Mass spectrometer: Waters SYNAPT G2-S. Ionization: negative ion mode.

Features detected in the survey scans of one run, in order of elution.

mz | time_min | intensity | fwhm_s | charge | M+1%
283.986 | 13.31 | 5.8e2 | 4 | - | -
222.999 | 13.31 | 5.8e2 | 3 | - | -
230.996 | 13.31 | 5.5e2 | 4 | - | -
149.994 | 13.31 | 5.4e2 | 4 | - | -
183.002 | 13.31 | 5.4e2 | 3 | - | -
244.004 | 13.31 | 5.3e2 | 6 | - | -
206.976 | 13.31 | 5.1e2 | 3 | - | -
224.002 | 13.31 | 4.6e2 | 5 | - | -
218.012 | 13.31 | 4.3e2 | 5 | - | -
359.003 | 13.31 | 4.2e2 | 4 | - | -
282.992 | 13.31 | 4.1e2 | 4 | - | -
375.018 | 13.31 | 3.7e2 | 4 | - | -
305.969 | 13.33 | 7.3e2 | 3 | - | -
333.009 | 13.33 | 5.0e2 | 8 | - | -
599.323 | 13.33 | 4.0e2 | 8 | - | -
296.948 | 13.33 | 4.0e2 | 6 | - | -
180.973 | 13.34 | 1.8e3 | 8 | - | -
595.291 | 13.34 | 1.4e3 | 6 | 1 | 31
571.291 | 13.34 | 7.3e2 | 6 | - | -
130.966 | 13.39 | 4.3e3 | 11 | - | -
322.887 | 13.39 | 2.3e3 | 4 | - | -
434.872 | 13.39 | 1.4e3 | 4 | - | -
288.937 | 13.39 | 5.4e2 | 6 | - | -
146.961 | 13.41 | 1.3e3 | 10 | - | -
955.451 | 13.41 | 6.7e2 | 10 | 1 | 53
500.226 | 13.42 | 4.4e2 | 7 | 2 | 91
438.818 | 13.42 | 3.3e2 | 5 | - | -
116.928 | 13.47 | 7.1e2 | 8 | - | -
200.880 | 13.47 | 3.6e2 | 6 | - | -
529.066 | 13.49 | 3.6e3 | 8 | 1 | 25
121.029 | 13.49 | 3.4e2 | 7 | - | -
525.034 | 13.49 | 3.0e2 | 13 | - | -
422.980 | 13.51 | 8.4e2 | 8 | - | -
401.001 | 13.51 | 5.9e2 | 6 | - | -
248.899 | 13.51 | 5.0e2 | 13 | - | -
160.017 | 13.51 | 4.3e2 | 6 | - | -
273.074 | 13.51 | 3.9e2 | 4 | - | -
551.048 | 13.51 | 3.6e2 | 9 | - | -
199.006 | 13.51 | 2.6e2 | 6 | - | -
321.043 | 13.53 | 2.3e3 | 7 | - | -
200.995 | 13.53 | 6.9e2 | 8 | - | -
353.034 | 13.53 | 5.5e2 | 6 | - | -
320.036 | 13.53 | 4.8e2 | 7 | - | -
337.040 | 13.53 | 4.0e2 | 8 | - | -
296.616 | 13.53 | 2.8e2 | 11 | - | -
170.885 | 13.53 | 2.7e2 | 7 | - | -
438.956 | 13.53 | 2.6e2 | 6 | - | -
164.927 | 13.54 | 4.7e2 | 13 | - | -
173.997 | 13.54 | 3.1e2 | 5 | - | -
200.986 | 13.54 | 3.1e2 | 15 | - | -
213.976 | 13.54 | 2.7e2 | 8 | - | -
180.923 | 13.57 | 7.8e2 | 17 | - | -
160.842 | 13.57 | 6.7e2 | 6 | - | -
162.839 | 13.57 | 5.9e2 | 6 | - | -
207.993 | 13.57 | 5.4e2 | 9 | 2 | 37
208.897 | 13.57 | 4.3e2 | 6 | - | -
188.853 | 13.57 | 3.5e2 | 8 | - | -
313.061 | 13.57 | 3.1e2 | 13 | - | -
184.876 | 13.57 | 3.0e2 | 6 | - | -
411.978 | 13.59 | 1.2e3 | 17 | 1 | 27
186.856 | 13.59 | 8.5e2 | 8 | - | -
182.921 | 13.59 | 5.7e2 | 11 | - | -
310.857 | 13.59 | 3.7e2 | 7 | - | -
333.007 | 13.61 | 2.5e2 | 16 | - | -
283.986 | 13.61 | 2.4e2 | 13 | - | -
320.886 | 13.62 | 1.5e3 | 13 | - | -
194.905 | 13.64 | 9.1e2 | 19 | - | -
466.816 | 13.64 | 3.6e2 | 10 | - | -
303.861 | 13.64 | 3.1e2 | 11 | - | -
102.948 | 13.66 | 1.3e3 | 15 | - | -
150.915 | 13.66 | 6.9e2 | 17 | - | -
278.853 | 13.66 | 4.2e2 | 9 | - | -
166.910 | 13.66 | 4.0e2 | 19 | - | -
424.787 | 13.66 | 2.7e2 | 7 | - | -
334.863 | 13.66 | 2.6e2 | 14 | - | -
324.858 | 13.66 | 2.4e2 | 8 | - | -
332.861 | 13.66 | 2.4e2 | 11 | - | -
220.884 | 13.66 | 2.4e2 | 17 | - | -
482.789 | 13.66 | 2.4e2 | 11 | - | -
336.859 | 13.67 | 1.4e3 | 12 | - | -
340.835 | 13.67 | 8.4e2 | 13 | - | -
262.858 | 13.67 | 5.1e2 | 11 | - | -
276.896 | 13.67 | 4.4e2 | 15 | - | -
294.829 | 13.67 | 3.2e2 | 12 | - | -
184.964 | 13.67 | 3.0e2 | 12 | - | -
218.869 | 13.67 | 2.4e2 | 8 | - | -
190.928 | 13.69 | 2.9e3 | 12 | - | -
146.938 | 13.69 | 1.7e3 | 17 | - | -
228.979 | 13.69 | 9.5e2 | 21 | - | -
230.977 | 13.69 | 5.9e2 | 13 | - | -
228.955 | 13.69 | 3.7e2 | 11 | - | -
184.966 | 13.69 | 3.5e2 | 16 | - | -
335.862 | 13.69 | 3.5e2 | 8 | - | -
338.860 | 13.69 | 3.1e2 | 10 | - | -
150.899 | 13.69 | 3.0e2 | 14 | - | -
408.789 | 13.69 | 2.7e2 | 14 | - | -
218.867 | 13.69 | 2.6e2 | 13 | - | -
342.815 | 13.71 | 1.7e3 | 12 | 1 | 18
298.825 | 13.73 | 8.6e2 | 12 | - | -
326.843 | 13.73 | 6.9e2 | 21 | - | -
264.872 | 13.73 | 6.3e2 | 23 | - | -
307.856 | 13.73 | 5.0e2 | 16 | - | -
240.910 | 13.73 | 4.4e2 | 19 | - | -
263.865 | 13.73 | 4.2e2 | 15 | - | -
188.932 | 13.73 | 3.2e2 | 10 | - | -
340.821 | 13.73 | 2.9e2 | 13 | - | -
217.861 | 13.73 | 2.4e2 | 21 | - | -
562.694 | 13.75 | 3.2e2 | 12 | - | -
101.940 | 13.75 | 2.9e2 | 17 | - | -
193.885 | 13.75 | 2.8e2 | 22 | - | -
313.811 | 13.75 | 2.6e2 | 21 | - | -
152.895 | 13.77 | 4.3e3 | 22 | 1 | 5
145.930 | 13.77 | 6.9e2 | 30 | - | -
416.759 | 13.77 | 4.6e2 | 14 | - | -
346.793 | 13.77 | 3.2e2 | 11 | - | -
226.918 | 13.77 | 3.0e2 | 32 | - | -
410.800 | 13.77 | 2.7e2 | 18 | - | -
195.887 | 13.77 | 2.4e2 | 9 | - | -
196.884 | 13.79 | 2.7e3 | 22 | - | -
348.771 | 13.79 | 8.1e2 | 14 | - | -
286.802 | 13.79 | 3.4e2 | 14 | - | -
494.702 | 13.79 | 2.9e2 | 9 | - | -
472.772 | 13.79 | 2.4e2 | 11 | - | -
235.926 | 13.81 | 3.4e2 | 30 | - | -
304.782 | 13.81 | 3.1e2 | 11 | - | -
246.851 | 13.81 | 2.6e2 | 15 | - | -
168.889 | 13.82 | 2.4e3 | 24 | - | -
332.799 | 13.82 | 6.4e2 | 30 | - | -
282.853 | 13.82 | 5.4e2 | 12 | - | -
197.892 | 13.82 | 5.0e2 | 18 | - | -
400.735 | 13.82 | 3.5e2 | 16 | - | -
198.883 | 13.82 | 2.9e2 | 6 | - | -
234.912 | 13.84 | 3.9e2 | 17 | - | -
272.827 | 13.86 | 5.5e2 | 14 | - | -
250.846 | 13.86 | 5.1e2 | 7 | - | -
422.716 | 13.86 | 3.1e2 | 4 | - | -
463.940 | 13.86 | 2.9e2 | 20 | - | -
170.888 | 13.87 | 3.3e2 | 30 | - | -
371.839 | 13.87 | 3.0e2 | 19 | - | -
154.890 | 13.87 | 2.4e2 | 7 | - | -
241.882 | 13.91 | 7.8e2 | 38 | - | -
250.844 | 13.91 | 4.3e2 | 27 | - | -
133.930 | 13.91 | 3.5e2 | 22 | - | -
338.816 | 13.91 | 3.3e2 | 13 | - | -
393.769 | 13.91 | 3.0e2 | 16 | - | -
156.891 | 13.91 | 2.4e2 | 9 | - | -
248.846 | 13.94 | 2.5e3 | 33 | - | -
343.913 | 13.94 | 2.5e2 | 9 | - | -
239.903 | 13.95 | 2.4e2 | 28 | - | -
270.828 | 13.97 | 2.3e3 | 35 | - | -
272.829 | 13.97 | 5.3e2 | 14 | - | -
384.761 | 13.97 | 3.5e2 | 34 | - | -
153.902 | 13.97 | 2.7e2 | 20 | - | -
238.890 | 13.99 | 4.7e2 | 11 | - | -
249.845 | 13.99 | 2.5e2 | 19 | - | -
250.848 | 14.01 | 3.7e2 | 9 | - | -
260.872 | 14.01 | 3.4e2 | 15 | - | -
368.796 | 14.02 | 8.3e2 | 43 | - | -
389.771 | 14.02 | 4.8e2 | 7 | - | -
504.708 | 14.02 | 3.0e2 | 6 | - | -
136.922 | 14.04 | 3.7e2 | 15 | - | -
287.831 | 14.06 | 5.4e2 | 39 | - | -
338.819 | 14.06 | 2.5e2 | 10 | - | -
151.887 | 14.09 | 4.7e2 | 21 | - | -
245.844 | 14.12 | 3.4e2 | 35 | - | -
345.807 | 14.14 | 7.4e2 | 40 | - | -
232.884 | 14.14 | 2.5e2 | 8 | - | -
348.812 | 14.17 | 4.0e2 | 25 | - | -
466.764 | 14.17 | 3.9e2 | 22 | - | -
249.835 | 14.21 | 3.6e2 | 36 | - | -
167.881 | 14.21 | 2.9e2 | 36 | - | -
367.789 | 14.22 | 9.3e2 | 56 | - | -
338.855 | 14.22 | 2.7e2 | 8 | - | -
346.814 | 14.24 | 1.3e3 | 33 | 1 | 15
226.919 | 14.24 | 2.7e2 | 7 | - | -
162.893 | 14.24 | 2.4e2 | 29 | - | -
488.743 | 14.27 | 2.9e2 | 12 | - | -
374.806 | 14.27 | 2.9e2 | 21 | - | -
332.838 | 14.32 | 3.7e2 | 23 | - | -
390.778 | 14.32 | 3.3e2 | 35 | - | -
463.943 | 14.32 | 2.6e2 | 13 | - | -
336.859 | 14.34 | 6.9e2 | 46 | - | -
272.831 | 14.39 | 3.4e2 | 19 | - | -
369.788 | 14.39 | 2.4e2 | 14 | - | -
245.841 | 14.44 | 2.5e2 | 8 | - | -
456.810 | 14.55 | 4.0e2 | 15 | - | -
186.929 | 14.72 | 4.4e2 | 14 | - | -
488.741 | 14.77 | 2.5e2 | 19 | - | -
472.779 | 14.79 | 3.2e2 | 14 | - | -
238.889 | 14.90 | 3.7e2 | 4 | - | -
